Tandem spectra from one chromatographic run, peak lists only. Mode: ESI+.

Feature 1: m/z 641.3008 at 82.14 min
195.1507:237 255.2627:170 267.1905:600 283.3069:221 294.9673:141 311.3029:244 339.9585:124 359.2924:96 372.1273:109 409.0350:121 413.0578:88 440.3522:142 441.1583:123 502.2349:102 509.2904:122 519.0952:96 539.4569:157 553.4373:119 555.9710:155 567.3040:116 581.3207:602 583.3642:243 596.5399:95 597.2372:107 605.2615:89 614.0569:94 623.3061:999 624.3106:504

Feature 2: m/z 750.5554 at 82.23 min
361.2321:198 364.3783:529 365.1940:330 366.3186:135 385.3292:91 386.4546:308 387.3213:135 390.2760:999 485.2578:84 556.4367:80 609.5460:911 617.4395:74 626.9407:125 651.7352:111 652.6266:420 663.5604:94 664.8242:148 665.4615:163 690.3291:417 691.7164:242 692.5044:85 705.5909:140 707.6437:479 716.6794:69 731.8942:208 732.6702:669 733.5922:179 734.6295:78

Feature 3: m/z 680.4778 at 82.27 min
310.0942:58 325.2758:64 326.3314:92 350.3080:54 378.0152:54 402.0452:50 424.3275:58 429.0791:58 480.3053:62 485.4306:61 495.4053:54 506.4130:72 518.4438:53 547.4748:81 568.5327:218 594.8977:95 595.6845:241 608.3578:50 612.1184:69 617.3068:53 620.1238:119 622.3222:63 624.4169:418 634.3399:56 636.4273:51 644.3087:68 662.4112:999 663.4884:490

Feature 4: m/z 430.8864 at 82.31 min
208.8737:90 210.8837:77 311.3309:54 318.9031:445 320.8676:999

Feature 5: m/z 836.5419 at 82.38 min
373.2568:63 487.4042:50 508.2657:41 530.3206:71 532.0665:44 552.3276:187 651.5911:999 656.6976:79 691.5737:81 738.9249:74 748.8090:95 749.6317:151 777.5457:214 793.6311:64 809.8434:65 818.6267:153 827.5760:47

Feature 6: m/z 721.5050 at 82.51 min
184.0011:193 185.0392:189 311.0989:179 325.2428:208 369.2065:180 397.3059:213 403.1496:194 437.0505:184 527.3002:205 551.1670:204 578.5210:197 580.7227:599 589.7167:205 598.1342:163 617.4111:165 623.6514:420 633.4943:225 636.3255:493 647.8213:599 657.6204:274 661.3816:619 662.5402:174 663.5127:220 685.8270:240 691.4203:181 694.2887:238 703.6276:999 704.5198:330

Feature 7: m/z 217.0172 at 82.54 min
110.9641:92 121.8836:55 143.0606:66 147.1761:460 155.1036:462 157.1508:390 158.1106:503 161.1186:227 173.1833:999 175.0801:283 183.1392:84 199.1181:864 200.1083:242

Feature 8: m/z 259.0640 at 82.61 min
90.0835:155 107.0950:45 121.1585:94 141.1336:83 147.0747:112 152.9447:58 155.1031:123 157.0096:207 174.0546:103 175.1680:343 185.1037:143 189.1838:163 201.0956:411 215.2143:430 217.0754:999 224.1135:174 230.1824:166 231.1306:117 240.2990:841 241.1685:909 242.1400:214

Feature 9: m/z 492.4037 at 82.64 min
411.1193:52 432.3094:99 447.3314:999 448.3489:44 474.3584:159 475.3123:92

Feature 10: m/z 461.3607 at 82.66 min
99.0877:253 149.0372:79 155.1813:111 177.1333:90 195.1041:77 239.0456:80 255.1467:280 269.1830:59 274.9332:69 287.2064:61 289.1694:339 303.0399:301 307.2253:190 321.2075:315 329.2514:134 361.0084:73 363.3169:76 373.3789:310 376.2650:82 378.8094:71 387.3067:185 401.1398:379 403.3334:286 417.4297:113 419.4723:118 426.2511:79 443.3005:999 444.3178:456

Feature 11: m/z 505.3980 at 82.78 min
195.0627:54 197.0334:83 267.2505:57 283.1046:82 297.0223:66 313.1939:82 319.2101:63 323.3888:64 357.1518:54 398.6620:55 399.3593:72 417.3886:287 420.0612:133 421.2308:74 423.0923:93 423.9585:82 431.3815:166 444.6741:83 445.3708:262 446.1606:67 447.2818:265 462.2126:60 469.4525:137 473.2249:68 477.8082:61 487.3656:999 488.4114:188 496.8291:88

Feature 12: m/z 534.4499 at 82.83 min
211.2115:103 267.1163:69 291.2204:69 329.2803:98 353.1559:66 367.1111:72 370.1939:82 390.1772:77 392.3910:72 403.0671:122 440.3215:76 446.4569:103 447.3755:68 449.0851:325 450.2327:100 452.9886:280 472.4661:92 474.2841:498 475.1293:270 476.4030:195 477.2372:155 488.5352:119 489.4983:99 490.6908:113 499.3925:133 516.5063:999 517.4390:687 518.4066:87

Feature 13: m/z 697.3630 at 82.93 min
311.2627:199 323.2799:292 340.0128:47 577.6523:173 599.4902:999 609.3277:65 623.5949:41 637.2185:104 639.0413:53 678.9672:107 680.0856:259

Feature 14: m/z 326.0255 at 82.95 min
223.9773:94 224.9781:718 266.0049:378 266.9888:999

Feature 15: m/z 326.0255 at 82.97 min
241.0500:65 244.0474:49 252.3076:73 265.8914:999 267.0529:413 284.2886:62 307.1558:62 308.1888:55 309.0619:89

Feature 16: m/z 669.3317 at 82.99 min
283.1440:748 295.2490:589 311.2303:999 312.2732:215 313.1935:128 339.9238:371 341.0187:122 425.3959:138 461.4326:183 481.3458:143 518.3034:126 523.2446:148 525.5941:117 563.0133:160 571.4550:143 585.1019:117 595.2988:227 609.3705:592 610.1263:273 610.8227:167 612.7155:273 617.7418:222 625.5006:126 627.4413:118 632.8487:164 650.9392:530 651.7164:267 652.3715:985

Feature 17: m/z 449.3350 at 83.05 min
142.1384:54 148.9719:61 226.2585:51 251.1773:56 288.9301:48 290.2396:300 291.2657:226 307.3346:47 308.1890:124 309.2084:87 347.2791:48 361.1836:107 364.1230:111 367.1365:61 389.3048:274 391.2625:157 404.3852:72 405.4160:135 406.1091:55 408.1958:97 413.3872:174 417.3676:50 422.7634:56 431.3995:999 432.3586:211 433.6573:114 435.8186:66 440.1708:70

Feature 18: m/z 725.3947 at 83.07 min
340.0717:70 351.4269:249 361.3694:44 364.2001:80 605.6346:96 626.4918:57 627.5956:999 639.9738:40 664.9906:48 680.3627:57 681.5231:132 682.5944:74 706.7053:84 707.7588:166 708.5375:191

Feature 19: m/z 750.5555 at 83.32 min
361.3311:166 364.3033:341 365.2686:311 366.3333:154 371.2059:73 385.3370:109 386.2845:98 387.2067:185 390.2798:855 472.2017:87 542.0048:82 591.7512:78 605.0626:72 609.5792:796 613.6340:74 619.3493:67 651.6034:99 652.6987:444 656.8859:71 665.3499:173 690.3204:156 692.5510:180 706.4475:88 707.5432:279 714.3234:148 715.1392:74 732.5914:999 733.3793:80

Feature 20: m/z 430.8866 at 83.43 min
208.8762:114 210.8942:58 311.2915:41 318.9107:472 320.8798:999

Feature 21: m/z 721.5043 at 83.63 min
339.1709:50 361.2052:64 413.4717:57 437.3264:49 441.2414:49 464.8640:95 515.4009:60 533.3591:62 551.4171:49 578.4979:71 579.7686:68 580.6820:145 606.5332:122 622.4501:60 623.6570:128 634.4119:91 637.1360:56 639.3193:157 643.7577:59 646.9407:53 660.7766:76 661.4473:280 662.7745:95 663.5825:52 702.7965:165 703.5574:389 704.4803:101 721.5122:999

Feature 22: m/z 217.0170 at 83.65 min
97.1000:46 129.1586:99 130.0255:66 143.1684:110 147.1561:298 155.1259:174 157.0974:978 158.1508:92 159.0937:81 171.0082:85 173.1654:362 175.0274:112 198.2523:76 199.0956:999

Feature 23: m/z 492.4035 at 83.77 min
270.2098:66 432.3383:49 447.3317:999 474.4456:211 475.3388:77

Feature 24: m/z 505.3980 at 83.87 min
123.1001:107 208.9023:71 231.0894:54 269.1553:61 283.1667:53 301.0000:54 321.2106:49 329.2740:53 391.3095:107 403.3327:108 417.2509:159 420.9229:177 422.4913:51 431.4022:96 442.3498:49 444.7400:63 445.3959:197 447.3614:111 448.0175:49 466.2822:49 469.3480:136 471.4777:71 477.7556:48 478.3959:67 484.3495:48 487.3758:999 488.4218:184 496.9786:100

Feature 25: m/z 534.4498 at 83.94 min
137.0145:62 296.2242:75 367.3042:61 371.1124:77 420.2994:73 429.1039:61 432.9600:70 449.1071:76 450.0600:99 452.3504:136 453.1655:108 460.5145:56 461.3071:77 470.6798:58 473.7398:81 474.4072:244 475.2612:109 476.2801:220 477.0378:67 488.3323:84 489.5637:81 490.6915:123 498.4059:78 499.2126:116 504.5676:55 516.4504:859 517.3665:620 534.4578:999

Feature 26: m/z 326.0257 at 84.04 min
238.1480:63 241.0687:80 252.2110:50 265.2089:120 266.0135:999 267.0491:421 307.2517:149 308.1355:226 309.0070:81

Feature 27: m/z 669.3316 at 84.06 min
211.1824:103 237.2731:93 283.2793:279 295.3018:548 309.0784:112 311.3217:999 425.3044:117 453.1949:113 483.4033:130 509.0071:96 537.2142:102 541.2026:100 555.3657:98 563.0180:177 571.5103:117 584.2596:239 586.7809:143 599.7142:134 607.5386:94 609.4073:318 611.0547:669 624.7886:127 627.1483:112 632.9427:153 650.8173:153 651.6937:446 652.3807:849 662.1336:105

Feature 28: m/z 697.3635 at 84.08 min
311.3194:230 323.2864:306 340.0083:59 577.5615:224 599.5295:999 637.3141:103 678.7859:81 679.6341:44 680.3246:284

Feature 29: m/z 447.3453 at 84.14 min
99.1275:100 141.0110:684 289.0025:999 307.2174:232 359.9990:45 389.2316:41 403.6545:42 411.2938:56 429.3714:187 430.3688:63

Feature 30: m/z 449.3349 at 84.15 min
95.0849:522 140.0179:633 140.0381:655 149.0229:999 150.0269:723 343.1365:542

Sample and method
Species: Mus musculus
Acquired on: LTQ Orbitrap Velos
Strain: C57BL/6J
Material: brain cortex
Time: 6 days
Extract: MPLEx chloroform/methanol, lipid phase
Treatment: West Nile virus E218A mutant
Method: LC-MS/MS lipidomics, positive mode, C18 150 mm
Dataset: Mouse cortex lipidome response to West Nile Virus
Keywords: omics, lipidomics, WNV
MassIVE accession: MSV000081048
